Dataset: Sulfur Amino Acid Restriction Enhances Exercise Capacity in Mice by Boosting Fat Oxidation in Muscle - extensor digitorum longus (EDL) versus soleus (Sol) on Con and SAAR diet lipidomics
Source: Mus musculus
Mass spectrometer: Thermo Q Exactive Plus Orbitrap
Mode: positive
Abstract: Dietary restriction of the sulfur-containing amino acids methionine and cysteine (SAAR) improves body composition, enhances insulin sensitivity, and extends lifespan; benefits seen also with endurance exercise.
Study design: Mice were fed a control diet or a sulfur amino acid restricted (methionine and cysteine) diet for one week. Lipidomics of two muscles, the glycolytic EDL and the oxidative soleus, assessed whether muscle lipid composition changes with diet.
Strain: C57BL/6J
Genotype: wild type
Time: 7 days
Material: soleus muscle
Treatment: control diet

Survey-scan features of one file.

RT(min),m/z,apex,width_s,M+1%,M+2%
15.38,963.905,5.3e5,42,-,-
15.38,766.610,3.5e5,10,73,-
15.38,385.273,3.5e5,10,-,-
15.38,634.576,3.5e5,8,-,-
15.38,690.602,3.5e5,17,45,-
15.40,822.636,3.3e6,11,59,15
15.40,622.649,2.5e6,11,40,9
15.40,613.479,1.2e6,12,38,-
15.40,730.540,6.3e5,8,49,-
15.40,646.576,3.5e5,8,-,-
15.42,758.569,2.1e6,17,-,-
15.42,826.631,2.0e6,10,58,15
15.42,683.608,1.1e6,33,-,-
15.42,921.757,1.0e6,18,-,-
15.42,985.881,9.4e5,40,-,-
15.42,916.722,7.7e5,17,58,-
15.42,429.372,7.5e5,50,-,-
15.42,478.316,6.9e5,22,31,-
15.42,621.628,5.6e5,11,35,-
15.42,824.660,5.5e5,12,61,-
15.42,436.268,4.6e5,35,-,-
15.42,699.603,4.2e5,29,-,-
15.45,776.615,2.4e6,8,50,-
15.45,802.573,1.8e6,15,48,-
15.45,684.202,1.7e6,10,66,33
15.45,458.362,1.3e6,10,33,-
15.45,912.749,5.7e5,11,54,-
15.45,569.396,4.2e5,8,-,-
15.45,916.744,3.9e5,14,51,-
15.47,829.678,8.2e5,12,57,-
15.47,941.704,7.0e5,14,62,-
15.47,532.411,6.9e5,21,-,-
15.47,884.612,6.1e5,11,52,-
15.47,729.649,5.5e5,22,-,-
15.47,529.461,4.5e5,10,-,-
15.47,706.539,4.3e5,10,52,-
15.47,714.658,4.1e5,25,33,-
15.47,658.292,3.6e5,8,-,-
15.47,708.576,3.6e5,21,45,-
15.49,565.436,2.6e6,10,38,8
15.49,920.754,1.5e6,18,-,-
15.49,716.558,1.1e6,12,48,-
15.49,730.574,9.0e5,10,54,-
15.49,285.242,8.5e5,14,-,-
15.49,738.585,7.9e5,10,49,-
15.49,563.227,7.2e5,11,-,-
15.49,667.612,6.9e5,33,62,-
15.49,714.556,4.1e5,8,59,-
15.49,493.497,3.5e5,24,-,-
15.52,682.540,3.4e6,10,49,12
15.52,850.631,3.0e6,21,-,-
15.52,665.654,2.9e6,33,51,-
15.52,746.604,2.5e6,10,48,-
15.52,967.720,1.8e6,12,57,19
15.52,588.532,1.2e6,10,40,-
15.52,264.268,6.5e5,10,-,-
15.52,684.611,6.1e5,22,-,-
15.52,653.655,5.7e5,7,45,-
15.52,496.508,5.6e5,12,37,-
15.52,892.723,4.7e5,14,73,-
15.52,804.625,4.5e5,7,74,-
15.52,541.482,3.5e5,8,-,-
15.54,788.723,3.2e6,14,48,15
15.54,984.877,2.7e6,39,-,-
15.54,531.407,2.4e6,19,-,-
15.54,596.524,1.9e6,10,38,-
15.54,657.592,1.7e6,35,48,13
15.54,800.722,1.7e6,8,54,-
15.54,658.624,1.7e6,8,46,-
15.54,641.597,1.6e6,8,52,-
15.54,774.708,1.3e6,17,52,-
15.54,942.738,1.3e6,15,58,-
15.54,759.671,1.1e6,12,50,-
15.54,802.739,1.1e6,12,69,-
15.54,479.482,1.1e6,12,41,-
15.54,358.200,1.1e6,21,23,-
15.54,798.636,9.6e5,14,40,-
15.54,758.713,7.6e5,10,52,-
15.54,418.258,7.4e5,22,29,-
15.54,597.936,7.1e5,21,-,-
15.54,641.302,7.1e5,24,-,-
15.54,784.728,6.7e5,12,67,-
15.54,713.654,6.6e5,37,-,-
15.54,376.211,5.5e5,32,-,-
15.54,432.346,4.9e5,6,-,-
15.54,874.309,4.9e5,8,-,-
15.54,743.677,4.9e5,15,45,-
15.54,463.377,4.3e5,7,-,-
15.54,768.755,3.7e5,12,-,-
15.54,734.613,3.6e5,11,-,-
15.54,666.599,3.6e5,17,-,-
15.56,523.472,2.4e6,10,38,-
15.56,772.728,1.9e6,14,48,-
15.56,658.540,1.6e6,8,35,-
15.56,800.555,1.5e6,11,59,-
15.56,746.676,8.9e5,10,51,-
15.56,537.878,8.8e5,21,22,-
15.56,716.618,8.3e5,6,-,-
15.56,662.571,7.6e5,6,-,-
15.56,918.738,7.0e5,8,65,-
15.56,888.646,6.2e5,11,68,-
15.56,702.648,6.1e5,36,-,-
15.56,730.681,5.3e5,12,40,-
15.56,394.221,5.0e5,36,-,-
15.56,783.671,4.3e5,7,-,-
15.56,787.747,4.1e5,12,-,-
15.56,697.364,3.7e5,18,-,-
15.59,639.495,3.6e6,7,41,-
15.59,946.770,3.0e6,11,52,15
15.59,617.513,2.6e6,7,54,-
15.59,938.761,2.5e6,18,59,19
15.59,865.650,2.3e6,17,33,6
15.59,337.273,2.0e6,7,25,-
15.59,501.322,1.3e6,11,30,-
15.59,599.503,9.4e5,6,41,-
15.59,922.765,6.0e5,15,47,-
15.59,830.647,4.5e5,6,-,-
15.59,876.647,4.0e5,6,-,-
15.59,951.724,3.8e5,8,55,-
15.61,808.665,2.0e6,7,44,-
15.61,532.439,1.2e6,7,-,-
15.61,818.566,9.7e5,11,40,-
15.61,515.412,8.0e5,7,-,-
15.61,589.479,7.8e5,4,-,-
15.61,339.289,6.0e5,7,-,-
15.61,288.289,4.5e5,18,-,-
15.63,808.563,3.1e6,18,-,-
15.63,792.604,2.6e6,19,-,-
15.63,796.563,2.6e6,21,-,-
15.63,723.529,2.0e6,19,-,-
15.63,841.650,1.8e6,21,32,-
15.63,823.581,1.2e6,19,-,-
15.63,804.568,1.2e6,19,-,-
15.63,779.555,8.6e5,17,-,-
15.63,738.521,7.3e5,21,-,-
15.63,836.592,7.1e5,19,-,-
15.63,567.498,6.2e5,11,-,-
15.66,754.572,3.1e6,15,36,-
15.66,663.996,2.6e6,17,-,-
15.66,794.546,1.5e6,17,60,-
15.66,800.536,1.1e6,18,-,-
15.66,749.536,8.8e5,18,-,-
15.66,751.211,7.5e5,17,-,-
15.66,663.260,7.2e5,14,55,-
15.66,784.584,6.9e5,18,-,-
15.66,842.565,6.6e5,7,-,-
15.66,825.682,6.3e5,8,-,-
15.66,798.570,5.8e5,12,-,-
15.66,633.400,5.4e5,12,-,-
15.66,806.619,5.4e5,15,-,-
15.66,663.641,5.3e5,8,-,-
15.66,893.696,4.7e5,19,-,-
15.66,665.094,3.7e5,12,-,-
15.68,662.906,3.1e6,12,45,-
15.68,707.604,2.3e6,10,60,-
15.68,443.197,1.7e6,12,26,-
15.68,704.634,1.4e6,10,-,-
15.68,772.620,1.3e6,10,60,-
15.68,819.693,9.2e5,10,-,-
15.68,749.898,7.6e5,15,41,-
15.68,763.895,4.8e5,14,60,-
15.68,810.568,3.9e5,15,-,-
15.68,794.584,3.5e5,17,-,-
15.70,664.003,3.3e6,6,42,11
15.70,307.109,2.8e6,11,22,-
15.70,662.917,2.4e6,10,-,-
15.70,363.171,1.8e6,11,27,-
15.70,790.573,1.7e6,17,49,-
15.70,611.384,8.1e5,11,44,-
15.70,802.536,6.1e5,17,-,-
15.70,809.587,5.9e5,12,-,-
15.70,679.573,5.7e5,7,88,-
15.72,704.558,3.4e6,11,38,-
15.72,809.649,3.0e6,11,52,-
15.72,499.260,2.3e6,11,37,-
15.72,555.323,2.2e6,11,36,-
15.72,387.135,2.1e6,12,10,-
15.72,718.610,1.4e6,10,-,-
15.72,775.544,1.0e6,22,-,-
15.72,496.235,7.8e5,15,17,-
15.72,701.409,6.4e5,12,-,-
15.72,311.103,6.4e5,12,-,-
15.72,681.043,5.6e5,14,35,-
15.72,724.532,5.4e5,18,-,-
15.72,684.490,5.4e5,12,-,-
15.72,850.609,5.1e5,18,-,-
15.72,765.244,4.4e5,17,-,-
15.72,752.216,4.2e5,17,-,-
15.75,793.608,1.7e6,24,-,-
15.75,747.513,1.5e6,19,-,-
15.75,846.598,1.1e6,11,56,-
15.75,852.645,7.4e5,10,50,-
15.75,648.425,5.3e5,11,-,-
15.75,623.543,4.7e5,11,-,-
15.75,667.446,4.0e5,11,-,-
15.75,739.572,3.8e5,10,-,-
15.77,761.528,2.4e6,21,-,-
15.77,549.487,1.7e6,18,48,-
15.77,783.577,1.6e6,18,-,-
15.77,805.572,7.9e5,15,-,-
